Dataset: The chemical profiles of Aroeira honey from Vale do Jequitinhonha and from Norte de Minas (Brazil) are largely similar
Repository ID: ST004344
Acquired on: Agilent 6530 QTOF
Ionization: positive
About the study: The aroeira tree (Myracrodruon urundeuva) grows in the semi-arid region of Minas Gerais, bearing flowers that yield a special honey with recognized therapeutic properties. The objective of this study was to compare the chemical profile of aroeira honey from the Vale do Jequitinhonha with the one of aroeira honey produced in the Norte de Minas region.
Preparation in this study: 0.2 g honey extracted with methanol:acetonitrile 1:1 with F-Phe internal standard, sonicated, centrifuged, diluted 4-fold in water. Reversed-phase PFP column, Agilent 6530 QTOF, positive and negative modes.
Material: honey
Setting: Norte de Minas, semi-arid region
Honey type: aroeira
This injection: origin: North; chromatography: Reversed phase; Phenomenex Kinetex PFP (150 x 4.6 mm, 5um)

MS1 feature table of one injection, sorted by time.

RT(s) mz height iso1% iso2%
181 122.097 2.1e3 - -
181 234.150 1.9e3 - -
181 393.100 1.6e3 - -
181 241.024 1.2e3 - -
181 154.093 1.2e3 - -
181 277.087 1.1e3 - -
181 215.013 1.1e3 - -
181 311.140 1.0e3 - -
182 333.115 2.2e3 - -
182 281.069 2.1e3 - -
182 152.906 1.1e3 - -
182 460.200 1.1e3 - -
182 141.004 1.5e3 - -
182 100.956 1.3e3 - -
182 160.112 1.0e3 - -
183 317.085 3.4e3 - -
183 218.104 1.5e3 - -
183 167.033 1.3e3 - -
183 292.140 2.4e3 - -
183 294.110 1.1e3 - -
183 415.071 1.0e3 - -
183 196.955 9.9e2 - -
184 172.097 3.8e3 19 -
184 265.024 3.7e3 - -
184 146.088 3.1e3 - -
184 144.066 3.0e3 - -
184 114.969 1.2e3 - -
184 114.091 1.1e3 - -
185 102.999 1.7e3 - -
185 166.960 1.0e3 - -
185 291.037 9.6e2 - -
185 316.995 3.9e3 - -
185 261.095 2.8e3 - -
185 377.103 1.8e3 - -
185 288.106 1.3e3 - -
185 437.122 1.1e3 - -
185 182.994 1.0e3 - -
185 370.110 9.8e2 - -
186 415.077 1.0e3 - -
186 106.971 9.5e2 - -
186 156.103 1.7e3 - -
186 427.077 1.3e3 - -
186 252.957 1.2e3 - -
186 233.136 1.1e3 - -
187 314.084 2.2e3 - -
187 175.117 1.6e3 - -
187 196.951 1.5e3 - -
187 144.981 1.4e3 - -
187 174.113 1.4e3 - -
187 130.050 1.4e3 - -
187 128.108 1.3e3 - -
187 139.060 1.0e3 - -
187 193.931 9.7e2 - -
188 109.051 1.5e3 - -
188 242.063 1.8e3 - -
188 180.975 1.8e3 - -
188 174.037 1.4e3 - -
188 259.041 1.1e3 - -
188 159.022 1.0e3 - -
188 202.106 1.0e3 - -
189 114.092 1.4e3 - -
189 332.133 1.1e3 - -
189 191.038 1.7e3 - -
189 319.098 1.3e3 - -
189 301.019 1.2e3 - -
189 415.074 1.1e3 - -
190 302.144 2.9e3 - -
190 261.094 2.1e3 - -
190 259.081 1.1e3 - -
190 309.125 1.1e3 - -
190 345.067 9.5e2 - -
191 212.925 1.3e3 - -
191 219.047 1.2e3 - -
191 149.063 1.1e3 - -
191 167.032 1.4e3 - -
191 141.001 1.2e3 - -
191 142.948 1.0e3 - -
191 198.971 9.8e2 - -
192 281.145 2.6e3 32 -
192 245.122 1.7e3 - -
192 145.008 1.4e3 - -
192 303.119 1.3e3 - -
192 132.004 9.7e2 - -
192 161.067 1.9e3 - -
192 160.097 1.4e3 - -
192 286.091 1.4e3 - -
192 196.954 1.2e3 - -
192 112.995 1.2e3 - -
193 302.139 2.5e3 - -
193 254.996 1.6e3 - -
193 239.016 1.1e3 - -
193 168.955 1.1e3 - -
193 113.021 1.0e3 - -
193 318.129 9.9e2 - -
193 279.162 9.7e2 - -
193 298.108 1.3e3 - -
193 305.127 1.2e3 - -
193 182.036 1.1e3 - -
193 112.049 1.0e3 - -
193 303.150 9.9e2 - -
194 152.071 3.2e3 - -
194 138.965 2.3e3 - -
194 191.041 1.3e3 - -
194 146.085 1.2e3 - -
194 437.128 1.2e3 - -
194 441.297 1.1e3 - -
194 382.151 1.1e3 - -
195 349.109 1.3e3 - -
195 142.992 1.3e3 - -
195 287.075 1.2e3 - -
195 297.242 1.1e3 - -
195 246.132 1.6e3 - -
195 100.933 1.5e3 - -
196 359.096 1.3e3 - -
196 219.046 1.3e3 - -
196 128.986 1.3e3 - -
196 189.010 1.0e3 - -
196 311.143 9.6e2 - -
197 126.969 1.4e3 - -
197 152.904 2.0e3 - -
197 187.017 1.4e3 - -
198 174.991 1.5e3 - -
198 126.065 1.4e3 - -
198 258.109 1.2e3 - -
198 301.017 1.1e3 - -
198 182.964 1.1e3 - -
198 146.079 1.2e3 - -
198 190.143 1.1e3 - -
198 315.158 9.6e2 - -
199 345.057 1.2e3 - -
199 217.126 1.1e3 - -
199 126.970 1.0e3 - -
199 121.029 2.5e3 - -
199 259.079 1.6e3 - -
200 464.375 3.1e3 38 -
200 122.097 2.3e3 - -
200 149.063 1.4e3 - -
200 352.251 9.9e2 - -
200 142.086 1.9e3 - -
200 279.158 1.2e3 - -
200 243.943 1.0e3 - -
201 196.952 1.2e3 - -
201 160.112 1.0e3 - -
201 217.067 1.5e3 - -
202 207.030 1.3e3 - -
202 201.009 1.2e3 - -
202 333.115 3.3e3 - -
202 424.181 3.1e3 - -
202 186.112 2.4e3 - -
202 140.107 2.0e3 - -
202 116.108 1.5e3 - -
202 162.076 1.4e3 - -
202 187.060 9.6e2 - -
203 344.135 3.0e3 - -
203 312.113 2.9e3 - -
203 380.192 2.7e3 - -
203 276.092 2.4e3 - -
203 274.132 2.3e3 - -
203 130.086 2.2e3 - -
203 182.082 2.0e3 - -
203 192.066 1.6e3 - -
203 331.101 1.2e3 - -
203 160.133 1.2e3 - -
203 144.065 1.2e3 - -
203 256.156 1.2e3 - -
203 689.211 1.2e3 - -
203 495.131 1.2e3 - -
203 226.072 4.2e3 - -
203 158.118 3.3e3 - -
203 363.091 3.0e3 - -
203 114.057 2.3e3 - -
203 290.161 2.2e3 - -
203 437.126 1.9e3 - -
203 142.051 1.7e3 - -
203 361.111 1.4e3 - -
203 150.057 1.4e3 - -
203 330.055 1.2e3 - -
203 210.075 1.2e3 - -
203 164.072 1.1e3 - -
203 423.092 9.6e2 - -
204 303.107 2.8e3 - -
204 476.136 1.7e3 - -
204 158.156 1.0e3 - -
204 247.079 1.4e3 - -
204 231.086 1.1e3 - -
205 102.128 1.4e3 - -
205 345.062 1.3e3 - -
205 219.049 1.1e3 - -
205 330.087 1.1e3 - -
205 142.948 1.3e3 - -
205 353.307 9.6e2 - -
206 122.966 2.2e3 - -
206 109.944 2.0e3 - -
206 149.062 1.5e3 - -
206 275.108 1.2e3 - -
206 255.270 9.6e2 - -
207 216.941 1.0e3 - -
207 109.101 1.1e3 - -
207 106.972 1.0e3 - -
208 102.945 1.6e3 - -
208 134.061 1.2e3 - -
208 273.183 1.1e3 - -
208 309.123 1.0e3 - -
208 132.004 9.5e2 - -
209 130.992 1.4e3 - -
209 180.974 1.1e3 - -
209 113.025 1.0e3 - -
209 125.022 9.8e2 - -
209 114.969 9.5e2 - -
210 116.071 3.1e3 - -
210 166.960 1.5e3 - -
210 141.005 1.2e3 - -
210 207.032 1.0e3 - -
211 110.070 1.3e3 - -
211 244.942 2.2e3 - -
211 262.128 1.4e3 - -
211 111.044 1.1e3 - -
211 140.986 9.9e2 - -
212 133.928 1.5e3 - -
212 122.055 1.0e3 - -
212 196.955 1.0e3 - -
213 382.148 1.9e3 - -
213 237.153 1.8e3 - -
214 109.945 2.7e3 - -
214 122.967 1.9e3 - -
214 216.124 1.5e3 - -
214 150.113 1.4e3 - -
214 279.159 1.4e3 - -
214 125.927 1.4e3 - -
214 122.096 2.5e3 - -
214 120.954 2.2e3 - -
214 414.270 2.0e3 - -
214 146.081 1.1e3 - -
215 121.029 3.2e3 - -
215 161.060 2.1e3 - -
215 315.158 1.9e3 - -
215 273.185 1.3e3 - -
215 142.905 9.5e2 - -
215 255.265 9.5e2 - -
215 105.034 1.0e3 - -
215 943.990 9.6e2 - -
215 294.099 9.5e2 - -
216 193.930 1.5e3 - -
216 419.317 9.8e2 - -
217 124.964 9.7e2 - -
217 116.932 1.1e3 - -
218 329.173 1.9e3 - -
218 154.976 1.1e3 - -
219 145.009 1.1e3 - -
219 112.956 1.7e3 - -
219 134.942 9.9e2 - -
220 207.033 1.0e3 - -
220 180.976 1.0e3 - -
220 238.070 1.7e3 - -
220 219.047 1.6e3 - -
220 218.180 1.3e3 - -
220 140.986 1.1e3 - -
221 393.298 2.0e3 - -
221 314.085 3.1e3 - -
221 134.893 2.3e3 - -
221 125.929 1.9e3 - -
221 238.072 1.3e3 - -
221 216.980 1.1e3 - -
221 134.061 1.0e3 - -
221 250.882 9.6e2 - -
222 109.944 1.7e3 - -
222 256.084 1.0e3 - -
222 441.297 1.0e3 - -
222 353.301 1.2e3 - -
223 193.930 1.4e3 - -
223 924.014 1.0e3 - -
224 137.046 3.0e3 - -
224 130.051 2.1e3 - -
224 383.152 1.2e3 - -
224 124.992 1.0e3 - -
225 136.061 1.0e3 - -
225 216.939 9.9e2 - -
225 297.240 1.8e3 - -
225 120.955 1.6e3 - -
225 223.064 1.0e3 - -
226 122.097 2.1e3 - -
226 146.082 1.3e3 - -
226 180.974 1.3e3 - -
226 126.968 1.1e3 - -
226 107.071 1.1e3 - -
226 254.996 1.0e3 - -
227 149.062 1.6e3 - -
227 142.949 1.0e3 - -
227 116.932 1.0e3 - -
228 104.009 1.6e3 - -
229 240.943 2.9e3 - -
229 114.947 1.5e3 - -
229 127.073 1.3e3 - -
229 303.146 1.2e3 - -
230 112.999 9.9e2 - -
230 329.084 2.2e3 15 -
230 234.149 1.9e3 - -
231 122.055 1.3e3 - -
231 441.301 1.1e3 - -
231 125.024 1.0e3 - -
232 174.992 1.3e3 - -
232 196.954 1.1e3 - -
232 140.985 9.7e2 - -
232 297.244 1.3e3 - -
232 130.029 1.2e3 - -
233 279.162 1.2e3 - -
233 152.071 1.4e3 - -
233 398.203 1.3e3 - -
233 142.906 1.2e3 - -
233 145.051 9.6e2 - -
234 152.980 1.3e3 - -
235 275.111 2.1e3 - -
235 252.956 1.0e3 - -
236 391.285 2.5e3 - -
236 113.034 2.5e3 - -
236 332.983 9.8e2 - -
236 130.051 2.4e3 - -
236 198.930 1.1e3 - -
237 329.087 1.1e3 - -
237 122.967 1.7e3 - -
237 114.949 1.0e3 - -
237 146.081 9.7e2 - -
238 152.984 1.3e3 - -
238 100.957 1.6e3 - -
238 273.184 9.7e2 - -
239 233.137 1.1e3 - -
240 132.100 1.1e3 - -
240 137.046 3.3e3 - -
240 445.796 1.5e3 - -
240 142.949 1.0e3 - -
240 124.966 9.8e2 - -
241 144.981 9.8e2 - -
242 273.187 1.0e3 - -
242 207.033 1.0e3 - -
242 102.128 1.5e3 - -
242 126.948 1.3e3 - -
243 216.123 1.3e3 - -
243 106.972 1.1e3 - -
243 109.944 2.1e3 - -
243 329.172 1.6e3 - -
243 125.929 1.5e3 - -
243 180.976 1.2e3 - -
244 152.981 1.3e3 - -
244 124.039 1.1e3 - -
244 105.070 1.0e3 - -
244 315.156 1.4e3 - -
245 100.957 1.3e3 - -
245 297.240 1.4e3 - -
246 382.149 1.6e3 - -
246 144.102 9.6e2 - -
247 100.932 1.7e3 - -
247 233.139 1.3e3 - -
247 126.967 1.1e3 - -
248 265.023 1.3e3 - -
248 110.070 1.8e3 - -
248 216.123 1.2e3 - -
249 218.932 1.1e3 - -
249 114.066 1.1e3 - -
249 215.138 1.0e3 - -
249 130.065 9.8e2 - -
250 122.097 2.3e3 - -
251 111.044 1.1e3 - -
251 254.958 1.8e3 - -
252 122.055 1.3e3 - -
252 114.947 9.8e2 - -
252 142.993 1.5e3 - -
252 441.298 1.3e3 - -
253 138.965 3.1e3 - -
253 188.997 1.6e3 - -
253 337.044 1.2e3 - -
253 241.029 1.2e3 - -
253 110.008 1.2e3 - -
253 126.949 1.2e3 - -
254 275.110 1.5e3 - -
254 167.034 1.4e3 - -
255 158.997 1.1e3 - -
255 303.147 9.9e2 - -
255 113.964 2.7e3 - -
255 244.942 2.0e3 - -
255 382.147 1.6e3 - -
255 240.972 9.6e2 - -
256 219.047 1.6e3 - -
256 309.123 1.3e3 - -
256 265.024 1.3e3 - -
256 174.992 1.2e3 - -
256 238.980 9.8e2 - -
256 113.001 1.4e3 - -
256 126.968 9.8e2 - -
259 166.959 1.9e3 - -
259 269.106 1.4e3 - -
260 223.064 9.8e2 - -
260 111.046 9.5e2 - -
261 109.943 1.9e3 - -
261 125.929 1.4e3 - -
261 279.158 1.3e3 - -
261 255.268 1.1e3 - -
261 120.954 3.1e3 - -
261 329.174 1.5e3 22 -
261 150.112 1.4e3 - -
261 273.184 1.1e3 - -
